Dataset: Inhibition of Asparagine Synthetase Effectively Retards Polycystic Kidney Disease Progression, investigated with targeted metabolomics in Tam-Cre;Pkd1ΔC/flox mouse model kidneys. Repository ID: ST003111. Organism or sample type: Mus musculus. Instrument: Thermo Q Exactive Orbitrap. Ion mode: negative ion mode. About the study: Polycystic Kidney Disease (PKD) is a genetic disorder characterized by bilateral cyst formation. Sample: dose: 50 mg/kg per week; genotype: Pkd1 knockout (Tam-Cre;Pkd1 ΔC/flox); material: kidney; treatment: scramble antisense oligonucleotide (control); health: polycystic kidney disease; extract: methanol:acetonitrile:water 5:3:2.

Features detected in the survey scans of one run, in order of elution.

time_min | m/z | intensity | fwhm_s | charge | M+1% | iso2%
0.99 | 113.036 | 1.3e5 | 3 | - | - | -
0.99 | 72.993 | 1.0e5 | 54 | - | - | -
1.00 | 74.025 | 2.5e5 | 5 | - | - | -
1.01 | 267.074 | 2.3e5 | 2 | 1 | 11 | -
1.01 | 115.051 | 2.2e5 | 2 | - | - | -
1.01 | 72.009 | 1.6e5 | 9 | - | - | -
1.01 | 75.009 | 4.0e5 | 20 | 1 | 2 | -
1.01 | 68.014 | 3.0e5 | 10 | 1 | 5 | -
1.01 | 97.041 | 1.7e5 | 4 | - | - | -
1.01 | 120.032 | 1.1e5 | 2 | - | - | -
1.02 | 80.917 | 4.6e5 | 20 | - | - | -
1.02 | 194.906 | 2.6e5 | 3 | - | - | -
1.03 | 78.919 | 4.2e5 | 3 | - | - | -
1.03 | 202.987 | 1.0e5 | 42 | - | - | -
1.03 | 93.021 | 9.3e4 | 3 | - | - | -
1.03 | 136.892 | 9.1e4 | 33 | - | - | -
1.03 | 114.934 | 6.8e4 | 36 | - | - | -
1.03 | 114.020 | 6.5e4 | 15 | - | - | -
1.03 | 121.030 | 1.1e5 | 5 | - | - | -
1.03 | 326.088 | 7.0e4 | 2 | - | - | -
1.04 | 86.025 | 1.7e5 | 7 | - | - | -
1.06 | 188.002 | 7.2e5 | 3 | - | - | -
1.06 | 121.030 | 1.2e5 | 2 | - | - | -
1.06 | 78.919 | 4.1e5 | 2 | - | - | -
1.07 | 234.976 | 5.9e5 | 35 | - | - | -
1.07 | 236.971 | 2.2e5 | 62 | - | - | -
1.07 | 117.929 | 1.6e5 | 9 | - | - | -
1.07 | 106.041 | 1.4e5 | 32 | - | - | -
1.07 | 204.030 | 8.5e4 | 4 | - | - | -
1.07 | 115.051 | 2.8e5 | 6 | - | - | -
1.09 | 194.906 | 2.7e5 | 5 | - | - | -
1.09 | 120.032 | 1.2e5 | 6 | - | - | -
1.09 | 151.040 | 1.7e5 | 4 | - | - | -
1.09 | 174.955 | 1.1e5 | 25 | - | - | -
1.09 | 92.025 | 1.1e5 | 55 | - | - | -
1.09 | 95.025 | 1.0e5 | 33 | - | - | -
1.09 | 121.030 | 9.3e4 | 2 | - | - | -
1.10 | 78.919 | 4.0e5 | 1 | - | - | -
1.10 | 194.906 | 2.7e5 | 2 | - | - | -
1.11 | 74.025 | 2.9e5 | 8 | - | - | -
1.11 | 109.041 | 1.6e5 | 12 | - | - | -
1.11 | 85.004 | 1.5e5 | 20 | - | - | -
1.11 | 164.058 | 7.2e4 | 9 | - | - | -
1.11 | 113.036 | 1.6e5 | 6 | - | - | -
1.11 | 114.020 | 7.1e4 | 14 | - | - | -
1.12 | 68.014 | 3.2e5 | 1 | - | - | -
1.12 | 151.040 | 1.7e5 | 1 | - | - | -
1.13 | 65.015 | 1.2e5 | 46 | - | - | -
1.13 | 141.017 | 4.2e5 | 2 | - | - | -
1.13 | 179.054 | 3.1e5 | 7 | 1 | 5 | -
1.14 | 188.986 | 6.5e5 | 4 | - | - | -
1.14 | 134.061 | 8.4e4 | 7 | - | - | -
1.15 | 277.976 | 3.0e5 | 7 | - | - | -
1.15 | 109.041 | 1.6e5 | 3 | - | - | -
1.15 | 93.021 | 9.8e4 | 17 | - | - | -
1.15 | 147.045 | 9.1e4 | 14 | - | - | -
1.16 | 72.009 | 1.7e5 | 11 | - | - | -
1.16 | 78.919 | 4.2e5 | 2 | - | - | -
1.16 | 134.895 | 3.5e5 | 40 | - | - | -
1.16 | 117.929 | 1.5e5 | 1 | - | - | -
1.18 | 188.986 | 8.0e5 | 3 | - | - | -
1.18 | 113.036 | 1.6e5 | 6 | 1 | 6 | -
1.18 | 136.052 | 6.6e4 | 55 | - | - | -
1.18 | 194.906 | 3.0e5 | 5 | - | - | -
1.18 | 308.078 | 1.1e5 | 7 | - | - | -
1.19 | 98.025 | 3.4e5 | 8 | 1 | 6 | -
1.19 | 117.929 | 1.4e5 | 1 | - | - | -
1.19 | 151.040 | 1.8e5 | 7 | - | - | -
1.20 | 117.929 | 1.4e5 | 3 | - | - | -
1.21 | 194.906 | 2.7e5 | 1 | - | - | -
1.21 | 107.025 | 6.6e4 | 15 | - | - | -
1.21 | 78.919 | 4.2e5 | 5 | - | - | -
1.22 | 68.014 | 3.3e5 | 9 | - | - | -
1.22 | 115.051 | 2.8e5 | 9 | - | - | -
1.22 | 97.041 | 2.0e5 | 13 | - | - | -
1.22 | 204.981 | 9.0e4 | 8 | - | - | -
1.22 | 74.025 | 3.0e5 | 8 | - | - | -
1.23 | 120.032 | 1.2e5 | 3 | - | - | -
1.24 | 172.991 | 1.9e5 | 2 | - | - | -
1.24 | 121.030 | 1.0e5 | 5 | - | - | -
1.24 | 99.020 | 1.5e5 | 20 | - | - | -
1.25 | 182.046 | 4.0e5 | 14 | 1 | 9 | -
1.25 | 147.959 | 1.0e5 | 22 | - | - | -
1.26 | 194.906 | 2.7e5 | 3 | - | - | -
1.26 | 97.041 | 1.8e5 | 2 | - | - | -
1.26 | 85.004 | 1.6e5 | 33 | - | - | -
1.26 | 78.919 | 4.1e5 | 1 | - | - | -
1.26 | 141.017 | 4.1e5 | 2 | - | - | -
1.28 | 126.965 | 5.4e5 | 25 | - | - | -
1.28 | 69.009 | 1.4e5 | 30 | - | - | -
1.28 | 116.035 | 9.7e4 | 55 | - | - | -
1.28 | 97.041 | 1.9e5 | 9 | - | - | -
1.29 | 74.025 | 3.4e5 | 17 | - | - | -
1.29 | 115.051 | 2.8e5 | 3 | - | - | -
1.29 | 113.036 | 1.7e5 | 5 | - | - | -
1.29 | 75.009 | 4.3e5 | 9 | - | - | -
1.29 | 117.019 | 8.7e4 | 48 | - | - | -
1.29 | 78.919 | 4.3e5 | 2 | - | - | -
1.29 | 187.010 | 3.9e5 | 5 | - | - | -
1.29 | 86.025 | 1.9e5 | 24 | - | - | -
1.29 | 121.030 | 9.7e4 | 1 | - | - | -
1.31 | 194.906 | 2.5e5 | 7 | - | - | -
1.31 | 117.929 | 1.4e5 | 4 | - | - | -
1.31 | 174.955 | 1.2e5 | 32 | - | - | -
1.32 | 151.040 | 1.7e5 | 5 | - | - | -
1.32 | 121.030 | 1.0e5 | 4 | - | - | -
1.33 | 94.981 | 1.0e5 | 18 | - | - | -
1.34 | 75.009 | 3.5e5 | 1 | - | - | -
1.34 | 72.009 | 1.5e5 | 2 | - | - | -
1.34 | 187.010 | 4.3e5 | 6 | - | - | -
1.34 | 78.919 | 4.1e5 | 3 | - | - | -
1.35 | 201.026 | 5.0e5 | 39 | - | - | -
1.35 | 68.014 | 2.8e5 | 2 | - | - | -
1.35 | 222.956 | 6.7e4 | 56 | - | - | -
1.35 | 151.040 | 1.6e5 | 3 | - | - | -
1.36 | 113.036 | 1.6e5 | 2 | - | - | -
1.36 | 98.025 | 3.3e5 | 3 | - | - | -
1.37 | 117.929 | 1.4e5 | 1 | - | - | -
1.38 | 177.968 | 1.7e5 | 14 | - | - | -
1.38 | 117.929 | 1.5e5 | 2 | - | - | -
1.38 | 120.032 | 1.3e5 | 4 | - | - | -
1.38 | 121.030 | 9.8e4 | 5 | - | - | -
1.39 | 115.051 | 2.9e5 | 6 | - | - | -
1.39 | 203.023 | 8.0e4 | 40 | 1 | 10 | -
1.40 | 72.009 | 1.7e5 | 4 | - | - | -
1.42 | 187.010 | 4.5e5 | 16 | - | - | -
1.42 | 113.036 | 1.6e5 | 3 | - | - | -
1.42 | 151.040 | 1.6e5 | 4 | - | - | -
1.42 | 103.004 | 9.3e4 | 29 | - | - | -
1.43 | 68.014 | 2.7e5 | 2 | - | - | -
1.43 | 109.041 | 1.2e5 | 4 | - | - | -
1.43 | 106.041 | 1.1e5 | 5 | - | - | -
1.44 | 97.041 | 1.9e5 | 5 | 1 | 5 | -
1.44 | 117.929 | 1.5e5 | 2 | - | - | -
1.44 | 98.025 | 3.0e5 | 5 | - | - | -
1.44 | 72.009 | 1.6e5 | 2 | - | - | -
1.44 | 115.040 | 1.0e5 | 25 | - | - | -
1.45 | 141.017 | 4.5e5 | 4 | - | - | -
1.45 | 113.036 | 1.5e5 | 1 | - | - | -
1.45 | 117.929 | 1.4e5 | 2 | - | - | -
1.46 | 69.009 | 1.3e5 | 7 | - | - | -
1.46 | 121.030 | 1.1e5 | 4 | - | - | -
1.46 | 120.032 | 1.3e5 | 4 | - | - | -
1.47 | 126.965 | 5.3e5 | 9 | - | - | -
1.47 | 194.906 | 3.1e5 | 6 | - | - | -
1.47 | 72.009 | 1.6e5 | 3 | - | - | -
1.47 | 93.021 | 9.5e4 | 9 | - | - | -
1.47 | 95.025 | 8.6e4 | 7 | - | - | -
1.48 | 75.009 | 4.0e5 | 24 | - | - | -
1.48 | 98.025 | 2.9e5 | 2 | - | - | -
1.48 | 86.025 | 1.7e5 | 1 | - | - | -
1.48 | 99.020 | 1.5e5 | 5 | - | - | -
1.48 | 69.009 | 1.3e5 | 18 | - | - | -
1.48 | 109.041 | 1.2e5 | 3 | 1 | 8 | -
1.48 | 101.024 | 1.1e5 | 9 | - | - | -
1.48 | 114.020 | 7.2e4 | 26 | - | - | -
1.48 | 68.014 | 2.6e5 | 1 | - | - | -
1.49 | 117.929 | 1.5e5 | 3 | - | - | -
1.50 | 80.917 | 4.4e5 | 8 | - | - | -
1.50 | 113.036 | 1.7e5 | 2 | - | - | -
1.50 | 72.009 | 1.7e5 | 1 | - | - | -
1.50 | 97.041 | 1.6e5 | 1 | - | - | -
1.50 | 109.041 | 1.2e5 | 5 | - | - | -
1.50 | 106.041 | 9.6e4 | 3 | - | - | -
1.51 | 194.906 | 3.2e5 | 4 | - | - | -
1.52 | 151.040 | 1.6e5 | 3 | - | - | -
1.52 | 113.036 | 1.6e5 | 3 | - | - | -
1.52 | 94.981 | 1.0e5 | 13 | - | - | -
1.53 | 98.025 | 3.0e5 | 8 | - | - | -
1.53 | 115.051 | 2.9e5 | 2 | - | - | -
1.53 | 68.014 | 2.6e5 | 3 | - | - | -
1.53 | 115.040 | 1.0e5 | 4 | 1 | 8 | -
1.53 | 291.992 | 7.1e4 | 7 | - | - | -
1.54 | 126.965 | 5.3e5 | 5 | - | - | -
1.55 | 72.009 | 1.5e5 | 1 | - | - | -
1.56 | 99.020 | 1.3e5 | 3 | - | - | -
1.56 | 115.040 | 9.6e4 | 3 | - | - | -
1.56 | 194.906 | 3.0e5 | 11 | - | - | -
1.56 | 115.051 | 2.7e5 | 1 | - | - | -
1.56 | 121.030 | 9.9e4 | 4 | - | - | -
1.56 | 132.923 | 9.4e4 | 46 | - | - | -
1.56 | 141.017 | 4.4e5 | 1 | - | - | -
1.56 | 68.014 | 2.4e5 | 2 | - | - | -
1.56 | 97.041 | 1.7e5 | 5 | - | - | -
1.57 | 78.919 | 4.0e5 | 1 | - | - | -
1.58 | 115.051 | 2.7e5 | 2 | - | - | -
1.58 | 72.009 | 1.6e5 | 4 | - | - | -
1.58 | 120.032 | 1.2e5 | 3 | - | - | -
1.60 | 97.041 | 1.6e5 | 5 | 1 | 6 | -
1.60 | 121.030 | 1.1e5 | 2 | - | - | -
1.61 | 74.025 | 2.7e5 | 9 | - | - | -
1.61 | 86.025 | 1.6e5 | 7 | 1 | 4 | -
1.61 | 109.041 | 1.2e5 | 2 | - | - | -
1.61 | 68.014 | 2.6e5 | 7 | - | - | -
1.61 | 113.036 | 1.7e5 | 4 | - | - | -
1.61 | 120.032 | 1.2e5 | 2 | - | - | -
1.62 | 283.082 | 2.2e5 | 8 | 1 | 16 | -
1.62 | 151.040 | 1.8e5 | 5 | - | - | -
1.62 | 103.004 | 9.7e4 | 12 | - | - | -
1.63 | 94.981 | 8.7e4 | 8 | - | - | -
1.63 | 93.021 | 9.3e4 | 7 | - | - | -
1.64 | 98.025 | 2.7e5 | 2 | - | - | -
1.64 | 99.020 | 1.1e5 | 2 | - | - | -
1.64 | 126.965 | 5.3e5 | 3 | - | - | -
1.64 | 80.917 | 4.3e5 | 4 | - | - | -
1.66 | 99.020 | 1.3e5 | 1 | - | - | -
1.66 | 113.036 | 1.5e5 | 2 | - | - | -
1.67 | 98.025 | 3.0e5 | 2 | - | - | -
1.67 | 115.051 | 2.7e5 | 6 | - | - | -
1.67 | 112.986 | 2.4e5 | 19 | - | - | -
1.67 | 83.025 | 7.9e5 | 5 | - | - | -
1.67 | 126.965 | 5.0e5 | 1 | - | - | -
1.68 | 121.030 | 1.1e5 | 2 | - | - | -
1.68 | 141.017 | 4.8e5 | 2 | - | - | -
1.68 | 151.040 | 1.7e5 | 4 | - | - | -
1.70 | 68.014 | 2.2e5 | 2 | - | - | -
1.70 | 121.030 | 1.0e5 | 1 | - | - | -
1.70 | 160.936 | 1.4e5 | 7 | - | - | -
1.71 | 141.017 | 5.5e5 | 2 | - | - | -
1.71 | 126.965 | 5.2e5 | 4 | - | - | -
1.71 | 98.025 | 2.7e5 | 13 | - | - | -
1.72 | 121.030 | 9.6e4 | 1 | - | - | -
1.73 | 172.994 | 2.3e5 | 33 | - | - | -
1.73 | 97.041 | 1.9e5 | 12 | - | - | -
1.73 | 95.025 | 1.0e5 | 21 | - | - | -
1.74 | 221.958 | 1.8e5 | 60 | - | - | -
1.74 | 99.020 | 1.3e5 | 11 | - | - | -
1.74 | 443.167 | 3.4e5 | 1 | - | - | -
1.74 | 250.072 | 1.6e5 | 1 | - | - | -
1.74 | 684.603 | 8.6e4 | 1 | 2 | 67 | -
1.74 | 332.117 | 8.0e4 | 5 | - | - | -
1.74 | 336.073 | 7.8e4 | 1 | - | - | -
1.74 | 238.913 | 7.0e4 | 5 | - | - | -
1.74 | 230.013 | 4.8e5 | 1 | 1 | 11 | -
1.74 | 520.086 | 2.2e5 | 1 | 2 | 36 | -
1.74 | 409.081 | 9.8e4 | 1 | - | - | -
1.74 | 457.183 | 8.2e4 | 1 | - | - | -
1.74 | 275.023 | 7.5e4 | 3 | - | - | -
1.74 | 158.979 | 6.9e4 | 8 | - | - | -
1.75 | 662.310 | 4.4e5 | 1 | 2 | 73 | -
1.75 | 295.130 | 3.9e5 | 1 | - | - | -
1.75 | 252.088 | 2.7e5 | 2 | - | - | -
1.75 | 334.133 | 2.2e5 | 1 | - | - | -
1.75 | 217.003 | 2.1e5 | 14 | - | - | -
1.75 | 188.972 | 9.9e4 | 11 | - | - | -
1.75 | 371.135 | 7.5e4 | 1 | - | - | -
1.75 | 249.124 | 7.2e4 | 1 | - | - | -
1.75 | 163.040 | 7.2e4 | 2 | - | - | -
1.75 | 404.193 | 7.3e5 | 1 | - | - | -
1.75 | 401.182 | 4.0e5 | 2 | 1 | 20 | -
1.75 | 429.083 | 2.9e5 | 1 | - | - | -
1.75 | 278.107 | 2.4e5 | 1 | - | - | -
1.75 | 214.108 | 1.9e5 | 1 | - | - | -
1.75 | 291.091 | 1.8e5 | 1 | - | - | -
1.75 | 218.997 | 1.7e5 | 2 | - | - | -
1.75 | 242.049 | 1.6e5 | 1 | - | - | -
1.75 | 248.006 | 1.2e5 | 1 | - | - | -
1.75 | 308.117 | 1.1e5 | 2 | - | - | -
1.75 | 175.098 | 1.0e5 | 2 | - | - | -
1.76 | 247.028 | 4.9e5 | 1 | - | - | -
1.76 | 230.997 | 4.6e5 | 1 | 1 | 9 | -
1.76 | 433.114 | 3.4e5 | 1 | 1 | 21 | -
1.76 | 184.098 | 2.4e5 | 1 | - | - | -
1.76 | 325.093 | 2.2e5 | 1 | - | - | -
1.76 | 459.093 | 2.0e5 | 1 | - | - | -
1.76 | 317.124 | 2.0e5 | 1 | - | - | -
1.76 | 726.358 | 1.7e5 | 1 | 2 | 93 | -
1.76 | 86.025 | 1.7e5 | 9 | - | - | -
1.76 | 220.960 | 1.6e5 | 59 | - | - | -
1.76 | 549.161 | 1.5e5 | 1 | - | - | -
1.76 | 415.161 | 1.3e5 | 2 | - | - | -
1.76 | 207.994 | 1.2e5 | 1 | - | - | -
1.76 | 304.123 | 1.2e5 | 1 | - | - | -
1.76 | 292.123 | 7.7e4 | 4 | - | - | -
1.76 | 233.013 | 7.0e4 | 2 | - | - | -
1.76 | 260.023 | 8.2e5 | 1 | - | - | -
1.76 | 399.166 | 3.7e5 | 2 | 1 | 22 | -
1.76 | 74.025 | 3.6e5 | 12 | - | - | -
1.76 | 68.014 | 3.2e5 | 4 | - | - | -
1.76 | 115.051 | 2.8e5 | 15 | - | - | -
1.76 | 271.070 | 2.6e5 | 1 | - | - | -
1.76 | 240.124 | 2.4e5 | 2 | - | - | -
1.76 | 109.041 | 2.0e5 | 6 | - | - | -
1.76 | 455.069 | 2.0e5 | 1 | - | - | -
1.76 | 227.140 | 1.6e5 | 1 | - | - | -
1.76 | 431.098 | 1.6e5 | 1 | 1 | 27 | -
1.76 | 375.166 | 1.4e5 | 1 | - | - | -
1.76 | 228.010 | 1.4e5 | 1 | - | - | -
1.76 | 96.960 | 1.3e5 | 1 | - | - | -
1.76 | 277.069 | 1.1e5 | 1 | - | - | -
1.76 | 253.108 | 1.0e5 | 1 | - | - | -
1.76 | 228.124 | 9.7e4 | 1 | - | - | -
1.76 | 91.030 | 9.5e4 | 5 | - | - | -
1.76 | 124.052 | 9.4e4 | 7 | - | - | -
1.76 | 273.098 | 8.9e4 | 2 | - | - | -
1.76 | 82.030 | 8.6e4 | 5 | - | - | -
1.76 | 285.086 | 8.5e4 | 1 | - | - | -
1.76 | 272.023 | 7.8e4 | 1 | - | - | -
1.76 | 259.119 | 7.6e4 | 6 | - | - | -
1.76 | 258.135 | 6.6e4 | 2 | - | - | -
1.77 | 446.994 | 7.1e5 | 1 | - | - | -
1.77 | 234.976 | 6.4e5 | 22 | - | - | -
1.77 | 235.974 | 4.8e5 | 62 | 1 | 10 | -
1.77 | 78.919 | 4.8e5 | 16 | - | - | -
1.77 | 213.002 | 4.6e5 | 1 | - | - | -
1.77 | 291.054 | 4.6e5 | 1 | - | - | -
1.77 | 79.957 | 3.1e5 | 1 | - | - | -
1.77 | 403.197 | 2.4e5 | 2 | 1 | 14 | -
1.77 | 263.140 | 2.3e5 | 1 | - | - | -
1.77 | 279.990 | 1.6e5 | 1 | - | - | -
1.77 | 210.994 | 1.6e5 | 1 | - | - | -
1.77 | 79.957 | 1.2e5 | 1 | - | - | -
1.77 | 227.997 | 1.2e5 | 1 | - | - | -
1.77 | 430.208 | 1.0e5 | 1 | - | - | -
1.77 | 277.129 | 9.9e4 | 2 | - | - | -
1.77 | 262.112 | 9.8e4 | 1 | - | - | -
1.77 | 397.150 | 9.4e4 | 2 | - | - | -
1.77 | 359.135 | 9.0e4 | 2 | - | - | -
1.77 | 217.108 | 8.1e4 | 2 | - | - | -
1.77 | 237.113 | 7.3e4 | 1 | - | - | -
1.77 | 447.093 | 6.4e5 | 1 | - | - | -
1.77 | 219.124 | 5.1e5 | 1 | - | - | -
1.77 | 387.202 | 5.1e5 | 1 | 1 | 22 | -
1.77 | 433.208 | 4.1e5 | 1 | - | - | -
1.77 | 237.124 | 3.8e5 | 1 | - | - | -
1.77 | 243.171 | 3.8e5 | 2 | - | - | -
1.77 | 445.078 | 3.2e5 | 1 | - | - | -
1.77 | 317.034 | 3.0e5 | 1 | - | - | -
1.77 | 205.108 | 1.7e5 | 1 | - | - | -
1.77 | 263.150 | 1.7e5 | 1 | - | - | -
1.77 | 319.049 | 1.4e5 | 1 | - | - | -
1.77 | 113.024 | 1.1e5 | 2 | - | - | -
1.77 | 175.025 | 8.8e4 | 3 | - | - | -
1.77 | 163.953 | 7.1e4 | 45 | - | - | -
1.78 | 242.140 | 7.4e5 | 2 | 1 | 17 | -
1.78 | 271.028 | 5.3e5 | 1 | - | - | -
1.78 | 385.187 | 5.3e5 | 1 | 1 | 24 | -
1.78 | 245.093 | 3.1e5 | 2 | - | - | -
1.78 | 307.176 | 1.8e5 | 1 | - | - | -
1.78 | 266.140 | 1.7e5 | 2 | - | - | -
1.78 | 477.177 | 1.2e5 | 1 | - | - | -
1.78 | 199.098 | 1.1e5 | 2 | - | - | -
1.78 | 289.166 | 5.7e5 | 2 | 1 | 18 | -
1.78 | 216.124 | 5.6e5 | 1 | - | - | -
1.78 | 263.059 | 5.3e5 | 1 | - | - | -
1.78 | 261.124 | 4.2e5 | 1 | - | - | -
1.78 | 186.114 | 4.0e5 | 1 | - | - | -
1.78 | 306.138 | 3.9e5 | 1 | 1 | 15 | -
1.78 | 106.041 | 3.9e5 | 4 | - | - | -
1.78 | 245.139 | 3.8e5 | 1 | 1 | 14 | -
1.78 | 383.171 | 3.3e5 | 2 | - | - | -
1.78 | 254.013 | 3.0e5 | 1 | - | - | -
1.78 | 261.134 | 2.8e5 | 1 | - | - | -
1.78 | 361.150 | 2.7e5 | 2 | 1 | 16 | -
1.78 | 293.016 | 2.6e5 | 1 | - | - | -
1.78 | 259.028 | 2.4e5 | 1 | - | - | -
1.78 | 177.968 | 2.0e5 | 16 | - | - | -
1.78 | 347.171 | 1.2e5 | 2 | - | - | -
1.78 | 347.135 | 1.2e5 | 2 | - | - | -
1.78 | 729.865 | 1.0e5 | 1 | - | - | -
1.78 | 249.117 | 8.6e4 | 3 | - | - | -
1.78 | 110.036 | 6.6e4 | 5 | - | - | -
1.79 | 435.224 | 5.0e5 | 1 | 1 | 22 | -
1.79 | 320.154 | 4.8e5 | 1 | 1 | 24 | -
1.79 | 277.166 | 4.5e5 | 1 | - | - | -
1.79 | 319.122 | 2.7e5 | 1 | - | - | -
1.79 | 237.080 | 2.3e5 | 1 | - | - | -
1.79 | 357.141 | 2.1e5 | 2 | - | - | -
1.79 | 391.198 | 2.0e5 | 2 | - | - | -
1.79 | 318.138 | 1.6e5 | 2 | - | - | -
1.79 | 198.114 | 1.4e5 | 2 | - | - | -
1.79 | 301.112 | 1.2e5 | 1 | - | - | -
1.79 | 171.048 | 9.6e4 | 2 | - | - | -
1.79 | 348.149 | 9.5e4 | 3 | - | - | -
1.79 | 246.992 | 9.3e4 | 2 | - | - | -
1.79 | 432.224 | 8.2e4 | 1 | - | - | -
1.79 | 345.192 | 7.8e4 | 3 | - | - | -
1.79 | 256.155 | 7.7e4 | 1 | - | - | -
1.79 | 425.182 | 7.3e4 | 2 | - | - | -
1.79 | 326.088 | 4.6e5 | 1 | - | - | -
1.79 | 387.166 | 4.2e5 | 1 | 1 | 17 | -
1.79 | 473.145 | 3.7e5 | 1 | - | - | -
1.79 | 345.171 | 2.9e5 | 1 | - | - | -
1.79 | 433.114 | 2.2e5 | 1 | - | - | -
1.79 | 284.150 | 2.2e5 | 2 | - | - | -
1.79 | 157.087 | 2.1e5 | 5 | - | - | -
1.79 | 186.073 | 1.9e5 | 1 | - | - | -
1.79 | 277.156 | 1.9e5 | 1 | - | - | -
1.79 | 317.197 | 1.6e5 | 2 | - | - | -
1.79 | 378.159 | 1.4e5 | 2 | - | - | -
1.79 | 203.129 | 1.2e5 | 1 | - | - | -
1.79 | 351.166 | 1.1e5 | 2 | - | - | -
1.79 | 379.213 | 1.1e5 | 2 | - | - | -
1.79 | 288.182 | 1.0e5 | 1 | - | - | -
1.79 | 288.128 | 9.8e4 | 2 | - | - | -
1.79 | 162.023 | 9.1e4 | 2 | - | - | -
1.79 | 231.124 | 8.8e4 | 1 | - | - | -
1.79 | 435.129 | 7.8e4 | 1 | - | - | -
1.79 | 319.140 | 6.6e4 | 8 | - | - | -
1.79 | 335.023 | 5.5e5 | 1 | - | - | -
